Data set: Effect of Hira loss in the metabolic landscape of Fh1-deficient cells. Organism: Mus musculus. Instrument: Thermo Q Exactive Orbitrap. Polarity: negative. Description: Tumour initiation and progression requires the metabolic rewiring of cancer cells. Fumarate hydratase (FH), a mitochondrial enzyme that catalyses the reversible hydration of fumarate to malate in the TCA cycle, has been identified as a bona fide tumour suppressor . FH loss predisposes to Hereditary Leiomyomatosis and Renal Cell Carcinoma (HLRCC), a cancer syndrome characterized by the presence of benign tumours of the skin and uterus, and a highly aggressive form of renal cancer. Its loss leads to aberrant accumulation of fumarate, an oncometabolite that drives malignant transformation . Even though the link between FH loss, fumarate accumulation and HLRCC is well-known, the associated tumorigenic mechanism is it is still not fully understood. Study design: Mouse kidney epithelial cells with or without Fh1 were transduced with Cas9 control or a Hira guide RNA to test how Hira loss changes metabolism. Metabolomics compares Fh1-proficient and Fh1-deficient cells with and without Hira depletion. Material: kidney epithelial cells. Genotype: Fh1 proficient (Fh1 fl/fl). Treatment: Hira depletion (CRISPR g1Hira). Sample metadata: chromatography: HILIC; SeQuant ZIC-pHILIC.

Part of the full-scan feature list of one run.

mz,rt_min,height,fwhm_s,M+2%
284.911,12.74,1.2e5,9,-
282.954,12.76,1.1e6,9,-
125.900,12.76,1.6e5,14,-
166.975,12.76,1.4e5,10,-
205.036,12.78,1.2e5,13,-
309.507,12.78,1.1e5,8,-
303.084,12.80,1.0e6,8,-
401.051,12.80,4.6e5,7,-
158.926,12.80,1.9e5,8,-
742.070,12.80,1.8e5,13,-
198.992,12.80,1.6e5,50,-
223.029,12.80,1.0e5,62,-
401.062,12.80,9.7e4,8,-
135.971,12.82,1.4e5,160,-
172.993,12.84,1.1e5,46,-
125.025,12.86,1.1e5,243,-
148.041,12.86,1.1e5,269,-
80.965,12.88,2.9e5,5,-
135.045,12.88,2.4e5,280,-
292.916,12.88,1.0e5,13,-
93.035,12.90,1.1e6,19,-
133.087,12.91,1.1e5,252,-
338.067,12.91,1.0e5,10,-
402.012,12.93,5.5e5,20,-
198.894,12.93,1.5e5,43,-
187.025,12.93,1.1e5,17,-
88.988,12.97,9.5e5,5,-
289.068,12.99,3.4e5,7,-
387.035,12.99,2.0e5,9,-
96.972,12.99,1.7e5,16,-
158.926,12.99,1.3e5,13,-
96.974,12.99,1.2e5,14,-
271.058,12.99,1.1e5,7,-
80.965,13.01,3.3e5,12,-
200.987,13.01,1.3e5,52,-
534.805,13.03,1.0e5,20,-
186.965,13.03,1.0e5,7,-
98.956,13.05,5.6e5,27,-
588.077,13.05,3.1e5,9,-
194.906,13.05,1.8e5,23,-
274.873,13.05,1.8e5,21,-
125.900,13.05,1.6e5,17,-
243.018,13.05,1.1e5,6,-
219.165,13.09,1.0e5,73,-
709.120,13.11,1.8e5,12,-
292.915,13.11,1.6e5,9,-
275.089,13.11,1.3e5,9,-
214.071,13.11,1.2e5,266,-
252.915,13.11,1.2e5,30,-
153.067,13.11,1.0e5,13,-
196.886,13.13,4.3e5,30,-
236.894,13.13,1.2e5,29,-
180.067,13.13,1.1e5,50,-
371.539,13.15,1.2e6,10,-
174.938,13.15,1.1e6,16,-
176.917,13.15,7.9e5,10,-
254.904,13.15,6.9e5,31,-
744.086,13.15,5.6e5,8,10
353.005,13.15,3.1e5,8,-
80.965,13.15,2.6e5,6,-
114.056,13.15,2.3e5,208,-
272.915,13.15,1.9e5,23,-
216.919,13.15,1.8e5,12,-
306.068,13.15,1.7e5,8,-
334.871,13.15,1.3e5,21,-
92.022,13.15,1.2e5,269,-
93.001,13.15,1.0e5,47,-
195.927,13.17,8.1e5,9,-
216.910,13.17,4.3e5,7,-
308.049,13.17,2.1e5,10,-
97.960,13.17,2.0e5,13,-
118.942,13.17,2.0e5,8,-
85.029,13.19,7.1e5,9,-
125.900,13.19,1.8e5,10,-
324.910,13.19,1.1e5,8,-
266.901,13.21,7.5e5,10,-
334.958,13.21,7.1e5,8,-
244.953,13.21,2.1e5,8,-
314.897,13.21,1.7e5,12,-
178.923,13.21,1.7e5,8,-
246.932,13.21,1.2e5,10,-
148.965,13.22,2.0e5,9,-
129.092,13.24,9.4e5,78,-
306.990,13.24,2.0e5,14,-
465.983,13.24,1.7e5,17,-
304.974,13.24,1.4e5,12,-
229.047,13.24,1.4e5,7,-
338.980,13.24,9.3e4,9,-
247.058,13.26,3.1e5,8,-
352.959,13.28,1.8e5,8,-
101.024,13.30,4.1e5,54,-
324.919,13.30,1.4e5,12,-
244.998,13.32,3.1e5,9,-
80.965,13.32,2.9e5,8,-
412.883,13.32,2.8e5,78,-
512.824,13.32,2.2e5,36,-
352.969,13.32,9.7e4,10,-
103.999,13.34,4.7e5,196,-
390.902,13.34,1.3e5,34,-
139.007,13.36,1.2e6,7,-
96.972,13.36,1.6e5,26,-
200.987,13.40,9.5e4,37,-
284.912,13.42,1.3e5,29,-
125.900,13.44,1.2e5,23,-
184.986,13.48,1.1e6,48,-
442.018,13.48,3.1e5,21,-
580.940,13.48,2.2e5,20,-
504.930,13.48,2.1e5,21,-
290.968,13.48,1.8e5,11,-
388.935,13.48,1.6e5,8,-
343.068,13.48,1.2e5,41,-
402.996,13.50,4.5e5,30,-
602.924,13.50,1.4e5,19,-
189.041,13.52,1.2e5,19,-
251.962,13.56,9.5e4,23,-
197.895,13.59,5.5e5,28,-
136.992,13.59,5.5e5,37,-
178.885,13.59,5.3e5,28,-
96.967,13.59,9.6e4,19,-
129.092,13.63,8.2e5,7,-
334.880,13.63,7.8e5,49,-
414.847,13.63,1.9e5,37,-
282.963,13.63,1.9e5,39,-
354.839,13.63,1.6e5,27,-
292.924,13.65,1.1e6,49,-
205.036,13.69,2.1e5,28,-
205.160,13.69,1.2e5,275,-
125.900,13.69,1.1e5,11,-
189.004,13.69,1.1e5,18,-
263.041,13.73,6.2e5,11,-
236.984,13.73,1.9e5,65,-
245.031,13.77,1.3e5,11,-
175.025,13.77,1.2e5,22,-
314.906,13.79,3.0e5,99,-
363.126,13.79,1.2e5,44,-
141.003,13.79,9.9e4,72,-
265.148,13.83,2.0e5,76,-
202.943,13.83,1.2e5,39,-
125.900,13.83,1.1e5,13,-
116.983,13.85,1.4e5,37,-
161.009,13.85,9.7e4,11,-
172.993,13.87,1.1e5,79,-
191.010,13.89,1.3e5,19,-
481.978,13.91,9.8e5,34,-
111.009,13.91,8.9e5,13,-
394.847,13.91,2.2e5,65,-
107.934,13.91,1.2e5,208,-
406.035,13.91,9.8e4,99,-
173.009,13.93,9.5e5,20,-
422.089,13.93,2.1e5,8,-
191.011,13.93,1.9e5,21,-
129.092,13.96,9.0e5,19,-
87.009,13.96,4.1e5,12,-
197.895,14.00,6.4e5,37,-
111.009,14.02,9.5e5,7,-
178.885,14.02,5.9e5,39,-
248.024,14.02,1.5e5,13,-
93.035,14.04,1.1e6,20,-
121.030,14.04,8.3e5,30,-
194.901,14.04,3.2e5,37,-
198.894,14.06,1.6e5,35,-
147.030,14.08,1.1e6,12,-
354.839,14.08,1.6e5,34,-
211.134,14.12,9.4e4,240,-
87.009,14.14,4.4e5,6,-
85.029,14.14,3.3e5,29,-
289.011,14.14,1.4e5,7,-
98.967,14.16,2.3e5,9,-
144.759,14.16,1.5e5,9,-
601.011,14.16,9.9e4,8,-
101.024,14.18,3.6e5,5,-
80.965,14.18,2.5e5,16,-
158.926,14.20,1.0e5,9,-
125.900,14.20,9.9e4,6,-
136.992,14.22,4.4e5,26,-
125.900,14.26,9.5e4,5,-
275.873,14.28,1.4e5,40,-
129.092,14.29,9.1e5,27,-
274.873,14.29,8.8e5,39,-
352.891,14.29,1.0e5,26,-
312.943,14.29,9.4e4,40,-
125.900,14.33,1.0e5,6,-
233.031,14.33,9.4e4,7,-
87.009,14.35,4.3e5,13,-
352.850,14.35,1.8e5,35,-
78.959,14.37,1.0e6,8,-
314.881,14.39,6.9e5,26,-
374.847,14.41,1.2e5,23,-
332.891,14.41,1.0e5,25,-
236.903,14.43,3.7e5,71,-
255.913,14.43,1.0e5,28,-
125.900,14.43,9.7e4,6,-
145.124,14.43,9.4e4,202,-
78.959,14.51,9.3e5,6,-
93.035,14.53,1.1e6,14,-
85.029,14.53,3.3e5,19,-
521.985,14.53,2.9e5,43,-
268.740,14.53,1.5e5,229,-
129.092,14.55,8.6e5,6,-
96.972,14.55,1.2e5,8,-
